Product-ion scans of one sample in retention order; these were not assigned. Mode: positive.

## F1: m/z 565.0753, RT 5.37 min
strong (>30%): 371.0546
medium (5-30%): 195.0362 565.0782 329.0039 310.9992
weak (<5%): 219.1719 116.9704 268.9468

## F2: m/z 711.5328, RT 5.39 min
strong (>30%): 184.0723 697.5214 541.4898 698.5359
medium (5-30%): 59.0624 707.5299 699.5266 664.4750 638.4593 540.4670 540.4859 125.0026 639.4600 515.4680
weak (<5%): 86.0990 59.0811

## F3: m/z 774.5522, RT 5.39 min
strong (>30%): 184.0733 715.4423 701.5685
medium (5-30%): 219.1731 496.3290 756.5308 715.4146 757.6204 739.5187 195.0394 580.4750 724.5474 723.5400 756.5836 416.1880 591.4598 185.0784

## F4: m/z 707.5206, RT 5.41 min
strong (>30%): 707.5220 648.4919 524.5013
medium (5-30%): 513.4789 518.4891 500.4779 654.4252 492.4695
weak (<5%): 184.0731 680.4257 185.0739 680.2766 649.2615 448.7737 188.0864

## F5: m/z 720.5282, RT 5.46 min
strong (>30%): 720.5345 621.3506
medium (5-30%): 500.4781 518.4906 184.0741
weak (<5%): 690.9933 415.1791 418.2026 100.1183

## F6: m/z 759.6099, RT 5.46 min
strong (>30%): 701.5538
medium (5-30%): 184.0729

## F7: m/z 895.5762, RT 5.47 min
strong (>30%): 701.5557
medium (5-30%): 895.5803 184.0731

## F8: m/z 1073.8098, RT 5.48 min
strong (>30%): 723.5387 1073.8069
medium (5-30%): 664.4666 540.4786
weak (<5%): 664.4391 724.5809 724.5491 1013.6602

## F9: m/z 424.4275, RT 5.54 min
strong (>30%): 59.0627 424.4257
medium (5-30%): 364.2558 239.1485 195.0321 364.1876
weak (<5%): 133.0879 230.2478 407.3563 149.0197 407.3296 355.2465 89.0587 153.0039

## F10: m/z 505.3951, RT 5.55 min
strong (>30%): 505.3993 59.0627
medium (5-30%): 470.3768
weak (<5%): 444.9917 391.3413 370.2623 195.0351 118.0384

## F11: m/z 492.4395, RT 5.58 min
strong (>30%): 492.4405 429.3723 363.1735 475.2945
medium (5-30%): 447.3489 251.0456 419.2333 307.1117 165.0879 289.1806 141.1654
weak (<5%): 475.2721 71.0867 59.0616 163.1157 149.0949 419.2630 99.1168 85.1038

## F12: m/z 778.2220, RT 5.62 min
strong (>30%): 184.0729 778.2311
medium (5-30%): 743.1954 373.1020 357.0678 356.0717 355.0701 371.0981 445.1136 505.1036 521.1282 343.0125 447.1154 431.0918 446.1252
weak (<5%): 429.0873 430.0841 341.0178 372.1029 283.0447 726.0297 488.4864 504.1192 124.9997 447.1390

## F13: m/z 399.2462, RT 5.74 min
strong (>30%): 399.2496 338.9722 299.1571
medium (5-30%): 296.2869 199.0747 381.3192 274.9668 59.0648
weak (<5%): 67.0573 57.0742 175.0189

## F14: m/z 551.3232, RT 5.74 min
strong (>30%): 439.2034 551.3236 495.2675
medium (5-30%): 327.0804 383.1376 383.1535
weak (<5%): 397.4113

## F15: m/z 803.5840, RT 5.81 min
strong (>30%): 219.1745 220.1778
medium (5-30%): 786.5311 221.1805
weak (<5%): 730.4674

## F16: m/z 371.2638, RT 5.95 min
strong (>30%): 371.2662 362.2582
medium (5-30%): 162.9487 180.9537 354.3722 268.2639 195.0328
weak (<5%): 118.9177 264.2762 129.0516 116.9681 86.0972

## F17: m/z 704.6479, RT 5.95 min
strong (>30%): 184.0733 185.0762
medium (5-30%): 686.5635 125.0003 702.3149
weak (<5%): 86.0983

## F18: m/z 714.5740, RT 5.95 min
strong (>30%): 703.5726 666.4796 184.0727
medium (5-30%): 542.4959 573.4902
weak (<5%): 185.0787 520.5154 704.5930

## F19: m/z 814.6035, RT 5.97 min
strong (>30%): 756.5518
medium (5-30%): 814.6013 184.0733

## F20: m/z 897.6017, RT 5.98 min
strong (>30%): 703.5730
medium (5-30%): 897.5974 184.0734

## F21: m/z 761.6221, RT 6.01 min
strong (>30%): 703.5734
medium (5-30%): 184.0736 761.6215

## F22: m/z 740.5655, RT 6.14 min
strong (>30%): 599.4983 184.0732
weak (<5%): 729.5919 692.4994 738.1949 681.5008 568.5086

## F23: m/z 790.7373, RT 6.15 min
strong (>30%): 369.3508 404.3862
medium (5-30%): 184.0728 782.5687 732.5509 731.4578 607.4625 649.5120
weak (<5%): 781.5578 783.5639 756.5528 780.5388 732.5979 649.5340 780.5632

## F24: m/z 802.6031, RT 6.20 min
strong (>30%): 744.5498
medium (5-30%): 184.0733 743.4596 619.4692 219.1741
weak (<5%): 780.5518 220.1777 781.5536 597.4849

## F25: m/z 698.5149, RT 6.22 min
strong (>30%): 681.4708
medium (5-30%): 119.0862
weak (<5%): 547.3965 413.3274

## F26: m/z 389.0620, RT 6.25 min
strong (>30%): 195.0361
medium (5-30%): 116.9680 371.0549 389.0657
weak (<5%): 134.9778

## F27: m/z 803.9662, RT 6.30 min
strong (>30%): 783.5740 782.5692 184.0735
medium (5-30%): 784.5687
weak (<5%): 185.0762

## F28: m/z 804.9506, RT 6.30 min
strong (>30%): 783.5726 621.4843 784.5735 184.0737 745.4760 782.5684 785.5828
medium (5-30%): 599.5021 185.0760 758.5587
weak (<5%): 146.9814 759.5869 186.0778 746.4797 786.5734

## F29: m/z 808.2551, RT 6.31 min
strong (>30%): 184.0740
medium (5-30%): 185.0762
weak (<5%): 125.0007 186.0785

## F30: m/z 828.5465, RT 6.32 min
strong (>30%): 828.5452
medium (5-30%): 769.4754 645.4823 806.5704 807.5755 184.0741
weak (<5%): 770.5635 783.5729 770.6029 782.5590 623.5150 185.0833 146.9830 809.5807 623.4919 783.5457

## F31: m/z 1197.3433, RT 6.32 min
strong (>30%): 806.5632 782.5670
medium (5-30%): 783.5775 795.5677 184.0755 829.5372 804.5537 805.5463 807.5672 782.6270 828.5654 805.5728 784.5497 804.5193
weak (<5%): 746.4588 829.5656 796.5685 784.6083 771.5581 745.4480

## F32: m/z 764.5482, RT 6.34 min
strong (>30%): 623.5025
medium (5-30%): 579.5310 184.0731

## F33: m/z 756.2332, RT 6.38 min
strong (>30%): 184.0737
medium (5-30%): 735.5726
weak (<5%): 125.0012 734.5485

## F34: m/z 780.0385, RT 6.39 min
strong (>30%): 759.5704 758.5664 184.0732 760.5711
weak (<5%): 185.0766

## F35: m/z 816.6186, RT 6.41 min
strong (>30%): 758.5663
medium (5-30%): 816.6132 184.0730

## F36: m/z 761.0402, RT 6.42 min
strong (>30%): 184.0739 185.0770
medium (5-30%): 186.0783
weak (<5%): 125.0003 758.1357 86.0981

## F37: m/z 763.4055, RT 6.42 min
strong (>30%): 184.0733 186.0778 185.0771
medium (5-30%): 187.0814 758.5562 761.6340 86.0970 760.5850 188.0848 622.5157
weak (<5%): 749.5672 749.5997

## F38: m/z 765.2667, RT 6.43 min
strong (>30%): 624.5043 623.5046
medium (5-30%): 579.5368 580.5336 184.0742 758.5687 754.5647
weak (<5%): 478.3246 313.2704 623.4708

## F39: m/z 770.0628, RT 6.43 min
strong (>30%): 758.5644 759.5697 580.5360 184.0734
medium (5-30%): 770.0557 721.4737 597.4820 579.5308 722.4731 598.4861 502.3285
weak (<5%): 761.5737 760.5679 752.5421 581.5386 575.5068 146.9808 576.5035

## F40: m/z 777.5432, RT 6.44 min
strong (>30%): 777.5425
medium (5-30%): 502.3291 758.5660 478.3293 575.5015
weak (<5%): 649.4195 184.0720 737.4413 637.4208 490.3041 759.5647 760.5759 761.5670 640.2766 759.5936 521.3093 760.5565 478.2598 443.2641 664.2661 775.1021 419.2578 761.4509 772.5014

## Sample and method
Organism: Homo sapiens
Study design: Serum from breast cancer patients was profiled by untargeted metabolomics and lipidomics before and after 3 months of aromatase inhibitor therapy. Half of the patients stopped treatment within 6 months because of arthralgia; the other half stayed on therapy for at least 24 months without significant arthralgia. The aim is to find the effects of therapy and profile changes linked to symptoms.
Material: serum
Clinical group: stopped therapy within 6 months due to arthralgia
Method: positive mode
Treatment: aromatase inhibitor therapy
Time: 3 months
Study: Metabolomics Workbench ST000695 - GNPS - Pilot metabolomics study of aromatase inhibitor associated arthralgias
Tags: Metabolomics Workbench, ST000695, MS analysis
